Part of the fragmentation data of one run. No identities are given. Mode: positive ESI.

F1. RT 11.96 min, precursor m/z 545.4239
m/z: 545.418 333.165 524.351 543.388 419.284 542.342 478.487 210.190 542.548 405.926 334.191 293.131 459.452 171.061 543.454 525.483
Abundance: 100.0 8.6 7.3 6.2 5.7 5.7 5.2 5.0 4.7 4.5 4.4 3.7 3.4 3.2 3.1 3.0

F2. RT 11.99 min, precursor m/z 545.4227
m/z: 545.417 543.393 419.279 445.420 530.459 201.167 293.189 542.545 297.282 146.112 543.236 243.108 543.454 293.132 420.280 477.483 512.497 210.179 543.538
Abundance: 100.0 13.8 12.4 10.8 7.9 7.4 7.4 7.2 6.9 6.2 6.2 5.7 5.2 5.1 5.1 4.9 4.9 4.8 4.4

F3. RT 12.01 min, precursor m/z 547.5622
m/z: 547.558 545.418 420.280 111.114 545.285 210.188 235.734 375.790 169.039 459.469 165.108 530.462 513.410 227.220 475.494 544.478
Abundance: 100.0 49.8 5.7 5.6 5.6 5.3 5.3 5.2 5.1 4.8 4.7 4.4 4.0 3.9 3.9 3.5

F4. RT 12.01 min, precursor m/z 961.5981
m/z: 961.586 959.601 958.578 659.364 958.742 398.195 603.434 442.203 509.748 608.329 353.204 605.399 705.338 899.601 569.540 898.567 800.542 877.609 900.592 408.175 957.717 661.362 294.248 313.278 352.195
Abundance: 100.0 29.4 25.3 12.6 11.0 9.4 9.0 8.7 8.7 8.5 8.4 8.4 8.4 8.4 8.0 8.0 7.3 7.0 6.7 6.6 6.2 5.9 5.7 5.7 5.6

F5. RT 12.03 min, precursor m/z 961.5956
m/z: 961.586 659.359 958.585 959.613 959.679 605.396 898.570 362.187 705.345 533.313 398.205 899.608 660.372 706.354 302.179 307.084 424.211 799.523 423.290 133.099 477.250 256.177 380.190 347.103 927.717 108.081 415.221 595.291 958.672 283.206 726.455 839.540 400.256
Abundance: 100.0 29.2 26.5 25.0 12.4 10.7 10.6 8.6 8.5 7.4 6.9 6.9 6.8 6.4 6.2 6.2 6.2 6.0 5.9 5.5 5.5 5.4 5.3 5.0 4.9 4.6 4.6 4.5 4.2 4.1 3.9 3.9 3.7

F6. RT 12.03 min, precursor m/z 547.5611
m/z: 547.558 545.417 545.476 165.090 545.360 329.223 531.456 327.205 530.398 459.450 545.543 419.283 530.465 518.434 347.183 544.548 479.418 513.389 529.390 248.130 331.273 298.351 544.468
Abundance: 100.0 23.8 14.3 7.6 7.6 7.4 7.3 6.8 5.3 5.1 5.1 4.8 4.8 4.5 4.2 3.9 3.5 3.4 3.4 3.3 3.1 2.8 2.8

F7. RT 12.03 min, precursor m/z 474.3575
m/z: 474.352 471.331 362.234 472.483 288.231 277.119 160.110 195.096 363.233 204.106 390.717 149.042 170.092 278.129 311.298 316.229 161.113 222.117 289.215
Abundance: 100.0 18.8 18.5 17.1 16.5 12.4 12.2 10.6 9.8 9.4 7.8 7.3 6.6 6.3 5.7 5.1 5.0 5.0 4.9

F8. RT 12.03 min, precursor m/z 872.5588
m/z: 872.548 812.525 390.187 372.183 391.198 405.234 869.600 870.669 344.183 122.098 303.174 752.487 760.452 419.322 813.561 135.139 201.113 293.206 219.109 327.164 593.261 551.356 695.487 311.289 870.752 322.179 868.595 230.208 308.168 349.230 372.224 504.247 791.560 373.181 619.403 592.285
Abundance: 100.0 20.8 15.7 14.8 11.9 11.6 10.9 10.9 10.5 10.2 9.9 9.1 9.1 8.6 8.6 8.1 8.1 8.0 7.9 7.9 7.7 7.6 7.6 7.2 7.2 6.9 6.6 6.3 6.2 5.8 5.8 5.8 5.8 5.7 5.7 5.2

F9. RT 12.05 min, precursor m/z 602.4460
m/z: 225.076 602.438 207.065 433.256 545.381 161.059 179.070 411.273 600.423 599.593 189.055 133.065 299.148 226.078 493.278 412.278 490.315 321.131 586.453 434.252 281.138 332.223 599.525 600.547 584.431 600.586 546.379 489.309 467.336 327.337 208.065 337.198 523.396 197.083 243.088 300.156
Abundance: 100.0 45.3 39.0 35.7 32.0 26.9 25.3 24.7 18.1 16.6 15.8 14.6 14.5 13.3 12.4 11.4 10.1 7.8 7.8 7.4 7.1 6.9 6.6 6.4 6.3 6.1 6.0 5.8 5.6 5.5 5.4 5.3 5.2 5.1 4.7 4.6

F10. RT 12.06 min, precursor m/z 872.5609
m/z: 872.552 372.182 813.541 327.177 344.184 390.190 812.526 814.544 869.695 122.099 391.184 326.179 354.174 345.191 752.493 173.120 219.136 373.179 870.682 791.569 592.289 121.104 479.293 869.615 870.583 858.663 308.158 389.195 328.161 311.167 641.374 349.175 464.275 510.334 869.554 754.497
Abundance: 100.0 17.0 16.4 15.9 11.5 11.4 11.2 11.2 10.8 10.2 10.1 9.7 9.4 9.2 8.5 7.7 7.4 6.8 6.7 6.5 6.4 6.3 6.3 6.3 5.6 5.4 5.2 5.2 5.1 4.8 4.6 4.5 4.5 4.5 4.5 4.4

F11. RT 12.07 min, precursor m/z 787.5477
m/z: 784.603 346.162 328.155 726.486 282.150 318.173 674.398 614.365 122.096 615.367 204.182 727.523 347.172 554.342 784.560 124.083 365.166 596.503 397.329 118.125 443.342 275.171 728.528 711.551 323.121 336.261 208.131 147.114 300.156 502.247 675.462 785.531 146.109 320.182 364.175 465.502
Abundance: 100.0 95.6 94.5 93.8 93.2 92.0 65.4 60.5 55.5 54.9 54.3 51.8 50.6 50.6 49.4 46.9 43.2 41.4 40.7 38.3 38.3 37.6 37.0 36.4 35.8 35.8 32.1 30.9 30.9 30.9 30.9 30.9 29.6 29.6 29.6 29.6

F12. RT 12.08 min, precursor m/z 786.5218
m/z: 786.513 346.167 726.491 318.171 727.510 282.149 122.097 783.542 420.242 328.151 614.366 365.172 300.162 147.115 272.160 667.466 782.695 245.158 502.244 559.311 310.148 421.235 347.172 492.739 330.169 147.076 666.470 475.339 784.665 109.106 164.143 675.388 497.331 783.055 750.602 273.157
Abundance: 100.0 36.7 21.9 16.9 14.3 13.0 12.7 12.2 11.5 10.7 9.9 9.8 9.5 8.7 8.4 7.7 7.1 7.0 6.9 6.8 6.6 6.6 6.4 6.0 5.9 5.8 5.7 5.5 5.5 5.4 5.3 5.3 5.2 5.2 5.1 5.0

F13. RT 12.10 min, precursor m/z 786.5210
m/z: 786.512 346.164 300.161 726.491 318.170 727.501 364.173 614.369 328.155 282.147 666.469 319.174 272.165 254.155 347.168 554.347 122.095 283.154 442.218 783.562 531.287 783.659 615.373 365.180 273.147 348.178 728.497 674.382 245.163 724.548 675.402 310.139 784.574 227.133 301.169 463.284
Abundance: 100.0 24.1 21.9 21.3 17.4 13.5 10.8 8.8 8.2 7.9 7.7 7.5 7.0 6.8 6.2 5.9 5.7 4.2 4.2 4.2 4.0 3.8 3.7 3.6 3.6 3.4 3.4 3.4 3.3 3.2 3.2 3.1 3.1 2.9 2.9 2.9

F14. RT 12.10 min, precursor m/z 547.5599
m/z: 547.556 545.411 459.464 530.454 121.097 435.437 210.958 279.177 531.456 109.095 165.156 545.548 238.145 544.494
Abundance: 100.0 15.1 9.0 8.9 8.1 8.1 7.8 7.4 7.3 6.9 6.8 5.9 5.7 5.1

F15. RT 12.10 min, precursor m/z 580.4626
m/z: 264.122 207.064 225.077 161.058 281.140 262.109 411.269 282.135 337.199 338.196 220.096 179.071 218.117 150.090 578.552 523.392 190.123 133.065 192.136 577.537 577.311 265.127 280.116 163.110 263.116 299.148 236.130 578.446 355.215 334.243 247.116 292.269 180.072 191.106 448.304 190.087
Abundance: 100.0 42.8 38.5 29.7 29.6 25.8 25.4 25.0 24.8 19.0 18.8 17.9 17.2 16.9 16.4 15.6 15.0 14.4 13.6 13.4 12.8 12.7 12.6 12.3 11.8 10.6 10.4 10.2 9.9 9.6 9.2 8.9 8.6 8.6 8.3 8.2

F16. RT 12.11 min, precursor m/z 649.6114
m/z: 647.484 649.608 647.589 647.642 646.530 262.254 631.597 646.605 171.064 554.523 264.274 493.287 646.412 634.452 647.194 630.614 203.180 646.476 630.467 632.630 647.733 375.341 396.204 359.309 195.175 272.186 284.266 236.206 376.244 179.109 632.504 263.254 369.177 306.174 530.490 163.150
Abundance: 100.0 46.5 22.8 21.2 15.7 13.7 9.7 9.2 8.4 8.2 7.9 7.8 7.4 7.0 7.0 6.9 6.4 6.4 6.3 6.2 6.0 5.9 5.8 5.6 5.4 5.4 5.1 5.0 5.0 4.7 4.6 4.4 4.4 4.3 4.3 4.2

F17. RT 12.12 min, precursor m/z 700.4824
m/z: 700.474 320.150 528.328 262.254 287.236 122.097 256.133 641.458 640.456 318.172 588.356 124.089 292.151 302.139 445.288 397.298 250.260 518.502 420.237 133.101 118.122 275.142 698.599 135.118 355.337 228.138 680.537 698.528 269.227 265.113 421.295 246.147 97.104 274.140 280.266 529.329
Abundance: 100.0 29.3 27.8 21.5 20.8 20.6 16.4 16.2 16.0 14.5 13.9 13.3 13.0 12.8 11.5 10.9 10.2 10.2 10.1 9.0 8.4 8.4 8.4 8.3 8.3 8.2 8.1 8.1 7.8 7.5 7.5 7.3 7.2 7.0 7.0 7.0

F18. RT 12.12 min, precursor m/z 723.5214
m/z: 723.518 146.117 720.629 721.471 467.279 721.636 721.592 320.159 419.282 162.132 719.589 720.511 398.297 719.497 141.052 446.272 469.452 339.338 548.501 528.483 248.251 447.297 495.261 267.086 554.874 710.538 440.209 707.615 468.279 483.353 647.565 679.578 578.529 313.281 462.356 705.587
Abundance: 100.0 38.9 14.5 14.3 12.4 11.7 11.6 11.0 10.3 9.7 9.3 9.2 8.5 8.4 8.2 8.1 8.1 7.9 7.8 7.7 7.5 7.5 7.4 6.8 6.4 6.4 5.9 5.9 5.7 5.7 5.7 5.6 5.4 5.3 5.3 5.3

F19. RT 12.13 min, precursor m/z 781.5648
m/z: 346.163 779.560 300.162 614.363 726.487 781.564 254.155 347.168 318.173 364.179 779.675 420.232 778.658 779.475 532.355 283.155 328.155 402.222 146.117 282.147 264.260 272.164 666.478 105.068 727.492 592.389 779.716 778.718 320.146 336.173 778.556 122.098 256.168 274.144 670.423 203.106
Abundance: 100.0 56.6 41.4 36.2 30.3 28.4 23.4 21.2 18.3 17.2 16.7 16.3 15.4 14.3 13.8 13.6 13.2 12.9 12.7 12.4 12.3 12.1 12.1 11.7 11.7 11.1 10.9 10.5 10.2 9.9 9.6 9.3 9.2 9.0 9.0 8.9

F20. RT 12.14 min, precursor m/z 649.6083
m/z: 647.486 649.603 647.594 630.612 358.302 646.413 262.260 377.353 553.536 630.481 375.340 140.103 297.085 402.360 379.365 110.112 632.629 646.518 347.283 171.882 339.203 278.285 646.226 248.257 251.126 184.103 192.185 346.263 387.326 647.347 646.533 646.590 385.351
Abundance: 100.0 36.5 20.2 16.0 10.6 9.3 7.6 7.3 7.3 7.1 6.7 6.6 6.2 6.1 5.9 5.6 5.6 5.6 5.5 5.4 5.4 5.2 5.2 5.1 5.1 5.0 4.8 4.7 4.6 4.5 4.4 4.3 4.2

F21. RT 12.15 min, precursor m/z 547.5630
m/z: 547.557 545.555 459.476 545.359 544.549 545.495 460.474 545.296 274.163 185.131 200.066 544.486 331.260 405.381 544.857 545.402 133.100
Abundance: 100.0 11.6 10.5 10.5 8.9 8.1 7.1 6.4 6.3 5.6 5.6 4.8 4.4 4.4 4.4 4.3 3.8

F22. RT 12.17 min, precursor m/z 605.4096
m/z: 603.460 605.404 602.437 334.242 586.447 603.556 602.548 490.311 587.446 179.073 545.375 585.444 201.164 320.194 378.186 225.077 542.517 335.240 590.568 250.254 435.268 115.085 337.237 433.260 588.460 480.337 344.226 238.073 249.148 254.082 573.430 603.328 175.146 365.250 109.080 225.115
Abundance: 100.0 73.1 23.0 18.6 17.6 16.7 14.2 13.1 13.0 12.6 12.6 12.6 11.1 11.1 10.6 10.3 10.2 10.1 9.8 9.3 9.3 9.2 8.9 8.4 8.3 7.8 7.6 7.4 7.3 7.3 7.3 7.3 7.2 7.0 6.9 6.9

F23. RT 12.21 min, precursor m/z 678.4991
m/z: 320.150 506.350 274.143 376.213 394.222 246.149 321.156 228.139 256.133 507.352 302.142 395.222 201.125 275.151 377.219 292.149 396.192 218.157 676.542 229.127 450.293 675.530 173.059 257.138 247.138 303.144 95.086 618.466 432.272 279.133 311.293 676.466 595.465 562.406 675.601 675.464
Abundance: 100.0 62.0 61.2 50.4 44.8 42.9 40.5 35.7 33.1 31.9 26.3 24.9 24.0 21.2 20.2 17.1 16.7 15.3 15.1 15.0 14.6 14.6 14.3 12.7 12.6 12.6 11.9 11.6 11.4 10.7 10.4 10.3 9.7 9.6 9.2 8.9

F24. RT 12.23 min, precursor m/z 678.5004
m/z: 320.151 246.149 376.212 256.134 506.346 228.138 394.221 274.144 292.155 675.627 302.139 676.515 275.143 676.467 618.465 397.286 423.316 675.536 507.353 293.166 577.521 321.150 675.468 508.343 284.131 676.633 173.060 203.142 433.277 519.373 432.273 377.210 303.144 660.662 397.194 339.162
Abundance: 100.0 37.5 33.2 31.2 29.8 28.9 25.2 24.3 20.4 20.3 18.6 17.4 16.3 15.8 12.0 11.7 11.7 11.5 10.6 10.1 9.5 9.3 9.3 9.2 8.9 8.9 8.5 8.5 8.4 8.4 8.3 8.0 7.9 7.9 7.5 7.4

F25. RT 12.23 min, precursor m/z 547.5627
m/z: 547.558 545.363 545.550 544.547 459.484 545.479 292.240 296.258 329.209 163.068 362.195 168.182 335.350 159.116 498.490 529.369
Abundance: 100.0 20.1 19.4 11.3 10.9 9.5 9.2 9.1 8.7 8.3 8.3 8.1 8.1 6.0 5.9 5.5

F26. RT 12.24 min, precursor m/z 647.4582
m/z: 647.450 535.323 262.254 362.339 405.188 536.332 250.249 375.333 377.353 645.591 630.621 644.583 264.266 358.312 446.360 311.075 517.316 359.315 586.461 644.556 316.268 191.181 645.381 119.934 360.325 400.355 424.203 549.500 263.256 275.250 375.432 535.125 62.988 150.124 253.242 269.219
Abundance: 100.0 29.2 15.8 7.7 7.7 7.0 6.7 6.6 6.5 6.2 5.9 5.8 5.1 5.1 5.1 4.3 4.1 3.9 3.8 3.7 3.7 3.5 3.4 3.2 3.1 3.1 3.1 3.0 2.9 2.9 2.8 2.8 2.7 2.7 2.7 2.7

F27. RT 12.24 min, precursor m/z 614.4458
m/z: 614.438 502.310 390.187 594.415 372.171 598.452 503.317 277.273 611.527 276.266 612.560 595.418 612.444 278.246 599.444 612.320 280.222 600.579 612.379 345.222 173.058 596.434 600.468 332.225 355.691 334.133 504.326 136.082 324.287 449.494 237.230 327.306 391.193 514.461 515.464 198.157
Abundance: 100.0 31.6 15.8 14.1 13.8 13.1 11.6 10.5 10.2 10.2 10.0 9.9 9.9 8.6 8.4 8.1 8.0 7.1 7.0 6.9 6.8 6.3 6.3 6.2 6.1 5.8 5.8 5.7 5.5 5.5 5.4 5.4 5.3 5.3 5.3 5.3

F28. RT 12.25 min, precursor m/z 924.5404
m/z: 625.221 921.530 922.008 922.531 627.222 626.224 643.229 924.528 642.220 644.225 645.234 923.008 595.190 565.194 593.186 905.516 904.514 921.650 628.216 906.504 583.210 567.198 646.240 582.202 594.197 566.207 122.100 641.212 245.095 903.511 625.348 629.218 558.225 921.715 549.200 570.194
Abundance: 100.0 86.3 45.7 44.8 43.8 39.9 37.0 24.4 23.2 17.8 17.3 15.2 14.8 12.9 12.6 12.3 11.9 11.9 11.3 10.9 10.2 10.1 9.2 9.0 9.0 8.9 8.7 8.5 8.2 8.1 7.9 7.9 7.4 7.3 6.9 6.9

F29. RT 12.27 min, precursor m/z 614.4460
m/z: 614.439 502.313 390.188 503.317 250.253 595.415 612.574 611.532 598.453 594.416 372.174 515.472 612.534 392.197 276.277 514.462 446.245 124.004 277.273 373.184 204.131 447.267 516.475 191.178 221.228 163.150 332.221 325.283 358.239 612.340 612.427 428.217 610.577 278.151 596.416 91.055
Abundance: 100.0 39.1 21.9 12.5 6.2 5.6 5.5 5.0 4.8 4.5 4.1 3.6 3.5 3.4 3.3 3.3 3.3 3.2 3.1 2.9 2.8 2.7 2.7 2.7 2.7 2.6 2.5 2.5 2.5 2.5 2.5 2.4 2.4 2.3 2.3 2.3

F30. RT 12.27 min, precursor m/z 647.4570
m/z: 647.449 535.325 377.348 644.587 536.328 423.199 645.592 645.483 644.557 644.570 262.254 109.098 631.620 358.319 630.480 632.630 572.421 645.866 644.439 405.173 367.240 390.343 394.215 372.331 392.704 233.179 472.364 517.323 558.436 192.948 382.325 396.734 400.216 612.609 155.067 630.616
Abundance: 100.0 18.1 10.9 10.0 9.5 9.1 8.8 7.3 6.9 6.5 5.6 5.2 4.9 4.7 4.5 4.4 4.4 4.4 4.3 4.0 3.8 3.8 3.8 3.7 3.7 3.6 3.6 3.6 3.6 3.5 3.5 3.4 3.4 3.4 3.4 3.4

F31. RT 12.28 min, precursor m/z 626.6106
m/z: 253.070 626.609 181.048 336.327 207.065 271.080 163.074 254.070 235.059 353.350 209.083 272.087 354.360 181.085 365.354 182.052 383.215 624.625 179.069 623.555 623.594 135.079 265.266 109.101 123.119 264.268 607.544 151.078 356.217 624.507 606.550 191.067 273.084 337.327 494.345 485.340
Abundance: 100.0 36.6 28.0 25.8 25.2 21.0 19.7 15.8 15.0 14.6 14.4 14.0 12.7 12.4 12.2 12.0 11.8 11.7 11.6 10.8 10.8 9.9 9.2 9.1 8.6 8.6 8.6 8.5 7.8 7.7 7.6 7.3 7.1 7.1 7.0 6.9

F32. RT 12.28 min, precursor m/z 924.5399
m/z: 625.220 921.527 922.531 643.229 922.005 626.220 627.220 593.198 924.532 628.220 645.223 644.223 565.192 903.524 595.192 642.222 920.656 905.521 923.008 904.516 583.210 549.202 629.208 594.199 585.208 609.222 146.119 567.190 519.199 611.198 263.086 429.168 584.213 906.526 307.076 566.187
Abundance: 100.0 68.7 67.9 49.1 43.4 40.1 36.9 25.0 24.5 22.8 18.8 17.0 16.0 15.0 13.0 12.9 12.0 11.9 11.9 11.7 10.9 10.5 8.3 8.1 7.8 7.6 7.4 6.9 6.8 6.8 6.3 6.2 6.1 6.0 5.7 5.7

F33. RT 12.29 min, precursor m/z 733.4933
m/z: 733.487 146.117 449.214 673.469 561.337 730.612 674.462 109.102 729.639 450.212 431.207 731.492 731.458 394.800 616.396 148.113 165.095 675.472 731.404 621.360 731.620 318.213 186.125 138.052 209.089 122.097 147.116 315.279 634.607 635.615 108.081 209.113 691.561 208.128 428.361 525.519
Abundance: 100.0 75.3 21.5 17.0 15.9 14.1 12.9 12.6 12.4 12.0 11.6 11.5 10.2 9.1 8.9 8.4 8.4 8.4 8.4 8.2 8.2 8.1 8.0 7.7 7.7 6.8 6.7 6.6 6.3 6.1 6.0 6.0 6.0 5.9 5.7 5.7

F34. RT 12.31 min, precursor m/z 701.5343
m/z: 320.150 699.630 460.330 699.578 445.289 419.273 163.044 397.293 699.544 245.130 459.328 233.176 477.269 337.173 458.184 305.151 274.138 575.407 589.386 699.465 605.568 257.136 175.133 488.299 118.096 376.179 431.254 109.081 528.332 122.096 141.059 394.291 640.446 699.523 117.091 192.189
Abundance: 100.0 95.5 89.7 80.2 75.6 73.1 69.8 66.7 66.7 62.8 62.8 62.2 62.2 58.9 55.8 55.1 54.5 52.6 52.6 52.6 51.9 51.3 50.6 48.7 46.8 45.5 44.8 44.2 44.2 42.9 42.9 42.9 42.3 42.3 41.0 41.0

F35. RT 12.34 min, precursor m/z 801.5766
m/z: 801.569 122.096 305.098 194.110 798.616 413.261 262.257 323.146 293.107 689.435 752.507 158.045 311.111 323.221 799.483 799.548 151.154 780.590 146.113 217.197 799.710 798.556 349.209 109.100 530.475 504.397 745.482 215.101 780.737 798.690 328.149 279.129 799.635 309.121 797.603 549.462
Abundance: 100.0 16.7 12.8 10.8 9.9 9.8 9.5 9.2 9.0 9.0 9.0 8.9 8.9 8.9 8.9 8.7 8.3 8.3 8.2 8.2 8.2 8.1 7.9 7.8 7.8 7.7 7.7 7.5 7.5 7.5 7.4 7.3 7.3 7.1 7.0 6.9

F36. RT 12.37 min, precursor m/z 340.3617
m/z: 340.357 338.340 338.236 159.177 281.288 116.111 322.330 256.266
Abundance: 100.0 22.4 7.6 7.0 7.0 6.1 5.0 4.8

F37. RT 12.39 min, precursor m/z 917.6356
m/z: 625.221 626.228 643.225 917.636 644.233 627.222 593.193 583.210 642.221 914.605 903.513 915.599 565.201 570.202 904.520 606.236 645.237 595.197 519.203 579.268 594.196 584.221 639.277 678.969 493.195 905.527 521.193 607.266 641.222 799.576 858.545 549.213 351.111 146.119 547.226 582.203
Abundance: 100.0 28.6 23.5 21.6 21.3 16.1 15.1 14.6 14.4 12.4 11.4 10.5 8.1 7.6 7.1 7.0 6.6 5.9 5.6 5.6 5.3 5.2 5.0 5.0 4.8 4.8 4.7 4.7 4.7 4.7 4.5 4.4 4.4 4.1 4.1 4.1

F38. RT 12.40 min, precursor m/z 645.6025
m/z: 377.352 643.582 645.594 262.255 191.186 630.612 378.357 642.632 643.445 641.567 642.560 358.309 642.422 631.303 105.071 195.807 226.187 278.145 294.170 331.225 626.503 275.244 642.484 177.169 360.324 548.431 632.645 109.097 545.509 374.310 642.325 135.114 375.335 624.593 362.190 643.362
Abundance: 100.0 44.8 41.7 29.8 25.1 23.5 21.5 18.6 18.6 17.9 17.9 17.3 13.9 13.7 13.5 13.5 13.5 13.5 12.8 12.8 12.1 11.9 11.9 10.3 10.3 10.3 10.3 10.1 10.1 9.9 9.6 9.4 9.0 9.0 8.7 8.5

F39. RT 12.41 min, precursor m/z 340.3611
m/z: 340.358 338.342 102.091 256.261 114.091 110.101 88.077 276.724 212.140 121.100 116.107 322.314 200.200
Abundance: 100.0 11.9 5.4 4.7 2.9 2.7 2.3 2.2 1.9 1.9 1.8 1.7 1.4

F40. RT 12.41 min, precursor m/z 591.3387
m/z: 591.332 250.253 572.433 588.540 332.225 334.236 563.341 573.443 589.539 447.222 435.254 535.273 588.478 350.383 461.226 150.021 322.356 448.224 433.198 435.335 589.386 536.276 490.466 507.276 333.230 571.465 578.588 312.263 271.174 228.258 240.164 252.270 352.260 368.381 258.246 284.292
Abundance: 100.0 17.5 13.8 13.4 13.3 11.9 8.9 8.8 8.8 8.6 8.3 7.7 5.5 5.1 4.9 4.8 4.8 4.7 4.3 4.3 4.2 4.2 4.0 4.0 3.9 3.9 3.6 3.6 3.5 3.4 3.4 3.3 3.1 3.0 3.0 2.9

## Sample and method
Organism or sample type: Cyanobacteria
Acquired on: maXis
Preparation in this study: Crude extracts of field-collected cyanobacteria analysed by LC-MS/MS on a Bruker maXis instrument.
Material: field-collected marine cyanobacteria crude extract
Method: maXis LC-MS/MS
Project: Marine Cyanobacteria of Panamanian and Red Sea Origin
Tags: cyanobacteria
